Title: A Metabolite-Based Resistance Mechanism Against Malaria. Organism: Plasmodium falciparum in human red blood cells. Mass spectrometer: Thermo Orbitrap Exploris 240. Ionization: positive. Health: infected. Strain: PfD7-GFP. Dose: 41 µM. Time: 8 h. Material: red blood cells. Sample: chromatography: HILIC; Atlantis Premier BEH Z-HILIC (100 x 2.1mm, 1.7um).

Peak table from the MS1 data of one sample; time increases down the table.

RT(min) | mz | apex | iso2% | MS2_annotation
7.75 | 176.1278 | 1.4e6 | - | C8H18NO3+
7.76 | 131.1177 | 6.6e6 | - | 1-Piperazineethanol, C6H14N2O [M+H]+
7.83 | 74.0963 | 3.8e6 | - |
7.86 | 176.1278 | 1.6e6 | - | C8H18NO3+
7.87 | 74.0963 | 4.8e6 | - |
7.87 | 203.2227 | 1.6e6 | - | Spermine, C10H26N4 [M+H]+
7.89 | 74.0963 | 5.2e6 | - |
7.89 | 146.1650 | 6.5e5 | - | spermidine, C7H19N3 [M+H]+
7.90 | 162.1122 | 1.1e6 | - | C7H16NO3+
7.90 | 111.0915 | 8.6e5 | - | C6H11N2+
7.95 | 74.0963 | 5.5e6 | - |
7.97 | 144.1017 | 6.8e5 | - | C7H14NO2+
7.98 | 74.0963 | 5.8e6 | - |
7.98 | 111.0915 | 9.6e5 | - | C6H11N2+
8.00 | 229.1543 | 7.6e5 | - | C11H21N2O3+
8.00 | 241.1543 | 5.9e5 | - | C12H21N2O3+
8.04 | 74.0963 | 6.1e6 | - |
8.04 | 192.1227 | 1.3e6 | - | C8H18NO4+
8.07 | 74.0963 | 5.9e6 | - |
8.18 | 74.0963 | 6.5e6 | - |
8.20 | 111.0915 | 1.0e6 | - | C6H11N2+
8.27 | 74.0963 | 7.5e6 | - |
8.29 | 176.1278 | 3.6e6 | 1 | C8H18NO3+
8.35 | 713.0657 | 2.1e6 | 78 |
8.35 | 711.0686 | 1.8e6 | - |
8.35 | 709.0715 | 9.2e5 | - |
8.35 | 717.0596 | 9.0e5 | 44 |
8.43 | 64.0156 | 4.1e6 | - |
8.43 | 74.0963 | 4.0e6 | - |
8.43 | 111.0914 | 7.1e5 | - |
8.44 | 82.9447 | 5.4e6 | - |
8.44 | 90.9763 | 4.4e6 | - |
8.44 | 314.7788 | 1.6e6 | - |
8.44 | 196.8647 | 1.3e6 | - |
8.44 | 198.8618 | 1.2e6 | - |
8.44 | 316.7758 | 1.0e6 | - |
8.44 | 312.7818 | 9.9e5 | - |
8.44 | 430.6958 | 8.1e5 | - |
8.44 | 432.6928 | 7.7e5 | - |
8.46 | 64.0156 | 1.7e7 | - |
8.46 | 206.8935 | 2.7e6 | - |
8.46 | 208.8906 | 1.8e6 | - |
8.46 | 324.8076 | 1.1e6 | - |
8.46 | 392.7949 | 9.3e5 | - |
8.46 | 322.8105 | 8.4e5 | - |
8.46 | 460.7822 | 7.0e5 | - |
8.46 | 390.7980 | 6.8e5 | - |
8.47 | 90.9764 | 3.3e7 | - |
8.47 | 82.9447 | 4.8e6 | - |
8.47 | 342.8681 | 2.8e6 | 62 |
8.47 | 400.8266 | 1.3e6 | - |
8.47 | 274.8809 | 1.2e6 | - |
8.47 | 402.8237 | 1.2e6 | - |
8.47 | 470.8109 | 1.0e6 | - |
8.47 | 332.8393 | 9.9e5 | - |
8.47 | 334.8364 | 9.9e5 | - |
8.47 | 468.8139 | 9.7e5 | - |
8.47 | 536.8011 | 8.1e5 | - |
8.47 | 538.7982 | 7.7e5 | - |
8.47 | 604.7884 | 7.5e5 | - |
8.47 | 276.8778 | 7.4e5 | - |
8.49 | 216.9223 | 2.4e7 | 34 |
8.49 | 158.9638 | 1.6e7 | - |
8.49 | 352.8969 | 9.2e6 | 31 |
8.49 | 284.9096 | 4.4e6 | 31 |
8.49 | 410.8555 | 3.2e6 | 65 |
8.49 | 478.8427 | 2.5e6 | - |
8.49 | 546.8300 | 2.1e6 | 55 |
8.49 | 480.8397 | 1.7e6 | 12 |
8.49 | 614.8171 | 1.4e6 | 61 |
8.49 | 750.7919 | 7.4e5 | 57 |
8.49 | 606.7854 | 6.5e5 | - |
8.50 | 80.9476 | 1.7e7 | - |
8.50 | 420.8843 | 7.9e6 | 31 |
8.50 | 488.8715 | 5.6e6 | 31 |
8.50 | 556.8587 | 4.0e6 | 31 |
8.50 | 624.8460 | 2.7e6 | 31 |
8.50 | 692.8333 | 2.0e6 | 29 |
8.50 | 760.8204 | 1.1e6 | 33 |
8.50 | 682.8044 | 9.0e5 | 70 |
8.52 | 226.9511 | 8.5e7 | 1 |
8.52 | 90.9764 | 3.6e7 | - |
8.52 | 64.0156 | 1.9e7 | - |
8.52 | 362.9257 | 1.9e7 | 2 |
8.52 | 430.9130 | 1.5e7 | 2 |
8.52 | 294.9383 | 1.4e7 | 2 |
8.52 | 498.9003 | 8.6e6 | 3 |
8.52 | 566.8875 | 5.9e6 | 3 |
8.52 | 634.8748 | 3.3e6 | 4 |
8.52 | 828.8077 | 6.5e5 | 36 |
8.52 | 838.8363 | 6.3e5 | - |
8.53 | 702.8620 | 2.0e6 | 6 |
8.53 | 770.8492 | 1.1e6 | 4 |
8.55 | 90.9764 | 2.7e7 | - |
8.57 | 64.0156 | 1.4e7 | - |
8.60 | 90.9764 | 1.5e7 | - |
8.61 | 74.0962 | 4.5e6 | - |
8.63 | 74.0963 | 5.0e6 | - |
8.64 | 203.2227 | 7.1e5 | - | Spermine, C10H26N4 [M+H]+
8.67 | 332.3307 | 1.2e6 | - | C23H42N [M]+
8.67 | 304.2994 | 6.3e5 | - | C21H38N [M]+
8.70 | 74.0963 | 7.8e6 | - |
8.70 | 111.0915 | 1.0e6 | - | C6H11N2+
8.72 | 74.0962 | 8.0e6 | - |
8.75 | 74.0963 | 8.5e6 | - |
8.86 | 132.0765 | 1.8e6 | - | C4H10N3O2+
8.86 | 132.0654 | 1.4e6 | - |
8.87 | 74.0963 | 8.5e6 | - |
8.93 | 154.0585 | 2.2e6 | - |
8.95 | 132.0657 | 2.3e6 | - |
8.95 | 262.1283 | 7.0e5 | - | CAR 4:1;O2, C11H19NO6 [M+H]+
9.04 | 132.0765 | 3.0e7 | - |
9.04 | 74.0963 | 8.5e6 | - |
9.04 | 154.0585 | 2.8e6 | - |
9.04 | 263.1459 | 2.5e6 | 1 | C8H19N6O4+
9.04 | 170.0324 | 1.9e6 | 7 |
9.04 | 285.1278 | 9.8e5 | - |
9.04 | 176.0404 | 7.7e5 | - |
9.06 | 90.0548 | 1.3e6 | - | C3H8NO2+
9.12 | 74.0963 | 9.5e6 | - |
9.20 | 120.0653 | 8.9e5 | - | C4H10NO3+
9.21 | 74.0963 | 8.4e6 | - |
9.24 | 120.0653 | 9.8e5 | - | C4H10NO3+
9.40 | 74.0963 | 9.8e6 | - |
9.48 | 74.0963 | 9.1e6 | - |
9.48 | 279.6857 | 7.5e5 | - |
9.52 | 74.0963 | 9.3e6 | - |
9.52 | 111.0915 | 8.3e5 | - | C6H11N2+
9.57 | 283.0694 | 9.7e5 | - |
9.58 | 521.1676 | 9.5e5 | - |
9.60 | 261.0875 | 2.1e7 | 2 |
9.60 | 277.0614 | 1.3e7 | 5 |
9.60 | 499.1858 | 1.2e7 | 7 |
9.60 | 283.1430 | 3.6e6 | - |
9.60 | 759.2659 | 9.0e5 | - |
9.61 | 284.1634 | 4.3e6 | - |
9.61 | 533.1233 | 1.5e6 | - |
9.61 | 737.7854 | 9.2e5 | - |
9.61 | 535.1182 | 7.9e5 | - |
9.61 | 618.2347 | 6.5e5 | - |
9.63 | 737.2840 | 1.2e7 | - |
9.63 | 515.1596 | 4.3e6 | - | C16H36KN4O8S2+
9.63 | 534.1210 | 1.3e6 | - |
9.63 | 771.2217 | 1.2e6 | - |
9.63 | 745.2707 | 6.0e5 | - |
9.64 | 754.2612 | 7.5e5 | - |
9.66 | 845.3417 | 8.1e5 | - |
9.68 | 773.2179 | 7.8e5 | - |
9.68 | 477.2220 | 6.8e5 | - |
9.68 | 768.2130 | 5.9e5 | - |
9.69 | 79.4785 | 9.0e5 | - |
9.69 | 239.1205 | 7.8e5 | - |
9.71 | 530.1151 | 1.7e6 | - |
9.71 | 239.0875 | 7.5e5 | - |
9.74 | 239.1056 | 8.6e8 | 5 |
9.74 | 477.2039 | 2.0e8 | 9 | C16H37N4O8S2+
9.74 | 715.3021 | 3.1e7 | 13 |
9.74 | 240.1024 | 4.3e6 | - |
9.74 | 240.1053 | 4.1e6 | - |
9.74 | 845.8432 | 6.4e5 | - |
9.74 | 99.0909 | 6.1e5 | - |
9.75 | 834.3510 | 2.0e6 | - |
9.77 | 239.0995 | 3.1e6 | - |
9.77 | 753.2579 | 2.3e6 | - |
9.77 | 239.1177 | 1.3e6 | - |
9.77 | 853.3283 | 6.6e5 | - |
9.78 | 739.2791 | 1.3e6 | - |
9.80 | 74.0963 | 5.4e6 | - |
9.80 | 517.1561 | 6.0e5 | - |
9.81 | 737.7856 | 9.1e5 | - |
9.81 | 297.1586 | 6.5e5 | - |
9.83 | 283.0694 | 1.2e6 | - |
9.83 | 521.1677 | 9.0e5 | 12 |
9.83 | 278.0648 | 8.7e5 | - |
9.83 | 64.0156 | 6.2e5 | - |
9.86 | 74.0963 | 9.2e6 | - |
9.88 | 111.0915 | 8.4e5 | - | C6H11N2+
9.91 | 74.0963 | 8.5e6 | - |
9.91 | 220.1054 | 2.9e6 | 1 |
9.91 | 236.0793 | 1.5e6 | 7 |
9.92 | 147.0762 | 4.3e6 | - |
9.94 | 74.0963 | 8.6e6 | - |
9.94 | 130.0497 | 1.9e6 | - |
9.95 | 198.1234 | 6.9e6 | - |
10.01 | 130.0496 | 4.4e6 | 1 |
10.01 | 385.1746 | 5.9e5 | 4 |
10.03 | 147.0762 | 2.6e7 | 1 | Glutamine, C5H10N2O3 [M+H]+
10.03 | 169.0581 | 2.4e6 | 1 |
10.03 | 148.0795 | 1.4e6 | - |
10.03 | 212.1390 | 6.8e5 | - | C10H18N3O2+
10.04 | 185.0320 | 1.4e6 | 7 |
10.04 | 191.0400 | 1.2e6 | - |
10.08 | 74.0963 | 7.9e6 | - |
10.12 | 74.0963 | 8.9e6 | - |
10.15 | 133.0606 | 1.1e6 | - |
10.23 | 177.0244 | 7.0e5 | - |
10.26 | 133.0606 | 4.9e6 | 1 |
10.28 | 258.1098 | 7.3e6 | 1 | C8H21NO6P+
10.28 | 280.0917 | 1.6e6 | - |
10.28 | 296.0656 | 1.2e6 | 7 |
